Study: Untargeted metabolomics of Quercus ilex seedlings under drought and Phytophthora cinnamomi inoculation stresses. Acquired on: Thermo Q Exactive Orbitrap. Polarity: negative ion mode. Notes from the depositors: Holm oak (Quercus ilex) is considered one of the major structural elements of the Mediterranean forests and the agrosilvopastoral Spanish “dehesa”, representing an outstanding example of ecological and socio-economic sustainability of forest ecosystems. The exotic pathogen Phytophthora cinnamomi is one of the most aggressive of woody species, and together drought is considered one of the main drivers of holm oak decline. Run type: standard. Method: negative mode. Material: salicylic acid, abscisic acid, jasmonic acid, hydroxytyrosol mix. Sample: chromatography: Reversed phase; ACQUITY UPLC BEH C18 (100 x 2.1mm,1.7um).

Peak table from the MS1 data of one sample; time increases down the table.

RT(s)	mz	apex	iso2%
361	399.9166	1.3e5	-
361	193.0505	1.2e5	-
361	113.0032	1.1e5	-
361	117.0555	8.9e4	-
361	127.0399	8.8e4	-
362	112.4180	5.2e5	-
363	112.9457	3.7e5	-
363	146.9659	1.0e5	-
364	213.0556	5.7e5	-
364	174.9477	1.4e5	-
364	103.9203	8.4e4	-
364	230.9346	8.4e4	-
364	135.9018	7.7e4	-
365	102.9567	9.1e5	-
365	113.5562	5.3e5	-
365	75.0087	4.5e5	-
365	116.9241	1.8e5	-
365	328.8798	9.8e4	-
365	217.1082	8.6e4	-
365	212.9386	7.9e4	-
366	204.8884	1.1e5	-
366	136.8917	9.9e4	-
366	248.9186	9.6e4	-
366	227.8943	9.5e4	-
366	161.9356	8.9e4	-
366	283.1340	8.5e4	-
366	118.9267	6.6e5	-
366	352.9030	4.4e5	-
366	374.8849	2.7e5	-
366	399.8485	1.5e5	-
366	383.8328	1.3e5	-
366	335.8909	1.0e5	-
366	230.0288	9.1e4	-
366	224.9125	9.0e4	-
366	172.9412	8.4e4	-
366	351.9047	8.0e4	-
367	99.9256	5.6e5	-
367	177.9569	3.6e5	-
367	193.9518	3.6e5	-
367	271.0675	2.9e5	-
367	257.1395	2.0e5	-
367	404.8745	1.0e5	-
368	215.0329	1.1e5	-
368	268.8776	1.1e5	-
368	127.0034	7.8e4	-
369	159.9391	1.9e5	-
369	341.8510	1.5e5	-
369	112.9550	1.1e5	-
369	310.8809	7.9e4	-
370	322.8867	9.5e4	-
370	100.9369	8.9e4	-
370	199.9361	8.0e4	-
370	425.9094	8.0e4	-
370	267.0724	7.6e4	-
370	185.0819	7.6e4	-
371	99.9256	5.3e5	-
371	112.4190	4.7e5	-
371	113.5565	4.6e5	-
371	269.1031	3.3e5	-
371	343.9058	1.2e5	-
371	200.9333	8.6e4	-
372	329.8382	1.5e5	-
372	421.8833	1.3e5	-
372	91.4605	1.0e5	-
372	458.8373	9.3e4	-
372	464.8544	8.2e4	-
372	420.8907	8.1e4	-
372	234.9486	8.1e4	-
372	96.9746	7.8e4	-
373	211.9180	1.9e5	-
373	116.9327	1.6e5	-
373	266.9046	1.3e5	-
373	334.9113	8.3e4	-
373	103.9766	8.0e4	-
373	210.9163	7.6e4	-
374	102.9567	1.1e6	-
374	261.1342	2.8e5	-
374	262.8797	1.4e5	-
374	116.9250	1.3e5	-
374	164.9642	8.8e4	-
374	104.9288	8.6e4	-
374	326.9034	8.5e4	-
374	118.9266	6.9e5	-
374	306.8977	2.7e5	-
374	112.8191	1.9e5	-
374	442.8726	1.7e5	-
374	113.1534	1.5e5	-
374	112.4058	1.3e5	-
374	115.0034	1.1e5	-
374	253.9185	1.0e5	-
375	248.9187	1.1e5	-
375	113.0059	8.9e4	-
375	507.8755	8.3e4	-
375	117.0555	8.1e4	-
376	102.9567	8.5e5	-
376	365.8867	2.1e5	-
376	113.0034	1.2e5	-
376	212.9791	1.0e5	-
376	368.9068	8.9e4	-
376	359.8613	7.8e4	-
377	112.9594	2.0e5	-
377	112.4040	1.7e5	-
377	172.9412	1.1e5	-
377	191.9462	9.5e4	-
377	257.9134	8.6e4	-
377	129.0559	8.6e4	-
377	427.8483	8.1e4	-
377	248.9777	7.7e4	-
378	257.1394	9.0e5	-
378	112.4205	2.8e5	-
378	303.1448	2.0e5	-
378	193.0504	1.7e5	-
378	129.9363	1.4e5	-
378	112.9537	7.9e4	-
379	96.9663	2.1e5	-
379	387.1143	1.2e5	-
379	170.0176	9.9e4	-
379	371.1345	8.5e4	-
379	99.9256	5.5e5	-
379	277.0329	1.3e5	-
379	300.9020	1.2e5	-
379	237.8975	1.1e5	-
379	212.9386	8.9e4	-
379	127.0034	8.3e4	-
379	396.8668	8.2e4	-
380	102.9567	8.1e5	-
380	113.5574	5.4e5	-
380	112.4190	5.3e5	-
380	180.9220	1.5e5	-
380	91.4605	1.1e5	-
380	221.0552	9.8e4	-
380	156.8947	8.2e4	-
381	300.9317	7.3e5	-
381	112.9464	3.7e5	-
381	443.8652	1.2e5	-
381	368.9189	9.5e4	-
381	113.1225	8.6e4	-
381	227.9667	7.6e4	-
382	309.1343	7.6e5	-
382	331.1160	3.9e5	-
382	361.1057	1.4e5	-
382	526.8758	1.2e5	-
382	189.0404	1.0e5	-
382	250.8939	8.3e4	-
382	231.8632	8.1e4	-
383	113.0250	4.7e5	-
383	110.9847	1.0e5	-
383	131.9475	8.9e4	-
383	102.9567	8.2e5	-
383	99.9256	5.7e5	-
385	250.9029	9.4e4	-
385	248.9185	9.3e4	-
385	309.8560	9.3e4	-
386	197.9631	1.0e6	-
386	257.1394	6.7e5	-
386	113.5718	1.6e5	-
386	488.8277	8.6e4	-
386	369.9057	8.4e4	-
386	464.8787	8.4e4	-
386	117.0555	8.3e4	-
386	275.9548	8.2e4	-
386	322.8868	8.1e4	-
387	278.9373	1.1e5	-
387	126.0275	9.0e4	-
388	116.9325	1.6e5	-
388	134.8649	1.0e5	-
388	433.8733	1.0e5	-
388	290.9030	9.5e4	-
388	251.0772	8.3e4	-
388	146.9973	8.2e4	-
388	285.0744	1.6e5	-
388	307.0563	1.5e5	-
388	380.8723	8.0e4	-
389	209.0794	1.1e6	-
389	145.0869	1.0e6	-
389	102.9567	9.3e5	-
389	277.0666	3.0e5	-
389	213.0744	1.3e5	-
389	230.0288	9.0e4	-
389	164.9643	8.6e4	-
389	336.8650	7.9e4	-
390	257.1030	5.6e5	-
390	117.9191	1.2e5	-
390	176.9520	1.1e5	-
390	394.8442	1.0e5	-
390	246.8943	9.4e4	-
390	228.9636	8.7e4	-
390	248.9182	8.3e4	-
390	136.8944	8.2e4	-
390	402.8843	8.2e4	-
390	310.8806	7.7e4	-
391	103.0399	1.1e5	-
391	237.8873	8.8e4	-
392	116.9250	1.5e5	-
392	248.9497	1.3e5	-
392	250.9029	1.0e5	-
392	398.8863	8.8e4	-
392	171.1026	7.8e5	-
392	257.1394	5.2e5	-
392	467.8361	1.5e5	-
392	314.8738	1.2e5	-
392	368.8681	1.0e5	-
392	464.8542	9.8e4	-
392	240.9287	9.3e4	-
392	588.8466	8.2e4	-
393	219.9515	3.7e5	-
393	390.8501	1.5e5	-
393	241.9136	1.2e5	-
393	115.9961	1.2e5	-
393	426.8565	9.8e4	-
393	284.8776	9.6e4	-
394	185.0819	1.9e5	-
394	185.9160	1.2e5	-
395	211.0976	4.8e5	-
395	334.8696	1.7e5	-
395	396.8669	1.0e5	-
395	368.8892	9.2e4	-
395	112.8492	8.5e4	-
395	309.8562	8.2e4	-
396	452.8718	2.6e5	-
396	312.8852	1.5e5	-
396	354.8515	1.4e5	-
396	135.0298	1.3e5	-
396	300.8808	1.3e5	-
396	111.9977	1.1e5	-
396	148.9497	9.5e4	-
396	368.9188	8.0e4	-
396	99.9256	6.8e5	-
396	116.9323	1.8e5	-
396	374.9060	1.4e5	-
396	100.9370	1.1e5	-
396	115.0034	1.0e5	-
396	131.9474	1.0e5	-
396	336.8557	9.4e4	-
396	182.9772	8.1e4	-
396	394.8908	7.6e4	-
397	96.9601	3.9e5	-
397	186.9387	3.2e5	-
397	588.8973	2.8e5	-
397	118.0297	1.6e5	-
397	300.9191	1.5e5	-
397	362.9021	1.5e5	-
397	330.8989	1.4e5	-
397	297.9004	1.0e5	-
397	311.9343	9.6e4	-
397	508.8762	9.5e4	-
398	118.9267	7.2e5	-
398	316.8967	6.2e5	-
398	384.8842	4.1e5	-
398	458.8888	2.6e5	-
398	113.5707	2.0e5	-
398	520.8587	1.5e5	-
398	582.8805	1.4e5	-
398	359.8712	9.8e4	-
398	164.9444	8.8e4	-
399	390.9012	5.9e5	-
399	294.9531	2.7e5	-
399	113.0118	1.6e5	-
399	261.9393	1.4e5	-
399	507.8753	1.2e5	-
399	161.0356	9.5e4	-
399	260.9020	9.2e4	-
399	248.9189	9.0e4	-
399	144.9992	8.8e4	-
399	250.8939	8.5e4	-
399	650.8679	7.9e4	-
399	337.1267	7.8e4	-
400	269.1393	4.4e5	-
400	317.9511	1.5e5	-
400	724.8720	1.1e5	-
400	334.8972	1.1e5	-
400	390.8740	8.0e4	-
401	113.0261	2.7e5	-
401	102.9486	7.7e4	-
401	111.0202	9.7e4	-
401	458.8375	9.1e4	-
402	112.9454	4.0e5	-
402	116.9331	1.8e5	-
402	223.9510	1.1e5	-
403	394.0719	4.3e5	-
403	323.0843	3.6e5	-
403	389.0749	3.2e5	-
403	513.0454	2.3e5	-
403	91.4605	2.2e5	-
403	230.9346	1.2e5	-
403	115.0398	1.1e5	-
403	248.9432	1.0e5	-
404	139.0763	9.9e5	-
404	617.2341	9.8e5	-
404	204.1154	9.5e5	-
404	403.0465	8.2e5	-
404	461.0742	6.9e5	-
404	685.2211	6.7e5	-
404	125.0606	6.4e5	-
404	669.2052	5.8e5	-
404	167.0712	5.4e5	-
404	411.0594	4.6e5	-
404	519.0625	4.4e5	-
404	671.0534	4.4e5	-
404	499.0288	4.1e5	-
404	265.1612	3.4e5	-
404	503.0468	3.3e5	-
404	261.1199	3.2e5	-
404	529.0609	3.2e5	-
404	163.0762	3.0e5	-
404	445.0584	3.0e5	-
404	204.9703	3.0e5	-
404	138.0685	2.9e5	-
404	123.0815	2.9e5	-
404	481.0646	2.8e5	-
404	603.0665	2.8e5	-
404	285.1101	2.8e5	-
404	471.0343	2.7e5	-
404	950.7613	2.6e5	-
404	348.1061	2.6e5	-
404	482.0049	2.2e5	-
404	476.0387	2.1e5	-
404	597.0486	2.0e5	-
404	415.0677	2.0e5	-
404	431.0412	1.9e5	-
404	113.0607	1.9e5	-
404	443.1922	1.8e5	-
404	508.0643	1.8e5	-
404	458.0337	1.8e5	-
404	479.0470	1.7e5	-
404	347.0900	1.7e5	-
404	541.0439	1.5e5	-
404	248.9776	1.4e5	-
404	247.1107	8.5e4	-
405	113.5558	6.2e5	-
405	112.9970	1.8e5	-
405	99.9257	5.8e5	-
405	127.0034	9.6e4	-
406	112.4196	7.1e5	-
406	257.1395	4.8e5	-
406	303.1446	2.7e5	-
406	288.9364	9.9e4	-
407	225.1131	4.4e5	-
408	253.0564	1.6e5	-
408	100.9369	1.1e5	-
408	110.9849	1.1e5	-
408	535.8228	9.5e4	-
408	127.0149	9.1e4	-
408	156.9003	7.7e4	-
409	102.9567	9.1e5	-
409	89.0244	9.1e5	-
409	128.9595	1.6e5	-
409	197.9023	1.3e5	-
409	111.9976	1.1e5	-
409	177.0557	1.1e5	-
409	421.8833	9.4e4	-
409	415.1969	8.8e4	-
409	351.9044	8.3e4	-
409	275.9547	8.3e4	-
409	237.9303	7.7e4	-
410	368.8680	1.2e5	-
410	196.9410	8.2e4	-
410	410.8601	8.0e4	-
410	113.5572	6.9e5	-
410	162.8934	1.1e5	-
410	341.8509	1.1e5	-
410	359.8711	1.1e5	-
410	310.8802	1.0e5	-
410	453.9262	8.3e4	-
411	112.4184	7.1e5	-
411	174.9478	1.1e5	-
411	164.9445	8.8e4	-
411	176.9091	7.8e4	-
412	371.9006	6.1e5	-
412	170.0175	9.2e4	-
413	222.9155	2.4e5	-
413	467.8359	1.5e5	-
413	255.9297	1.0e5	-
413	131.9515	8.4e4	-
413	112.0042	7.7e4	-
414	102.9567	9.4e5	-
414	289.9342	4.0e5	-
414	275.0385	1.3e5	-
414	371.8498	9.8e4	-
414	241.9136	9.2e4	-
414	161.9356	8.6e4	-
414	99.9256	6.7e5	-
414	101.0243	6.1e5	-
414	119.0347	3.3e5	-
414	135.0298	1.0e5	-
414	321.0438	9.7e4	-
414	145.9416	9.5e4	-
414	127.0034	9.3e4	-
414	117.0555	8.8e4	-
414	85.0294	8.6e4	-
414	426.8563	8.6e4	-
414	112.4298	7.6e4	-
414	113.5453	7.6e4	-
415	242.9885	1.8e5	-
415	132.9480	1.1e5	-
415	182.9772	8.3e4	-
416	113.0119	1.5e5	-
416	378.8676	9.7e4	-
416	594.8634	8.9e4	-
416	235.0457	8.4e4	-
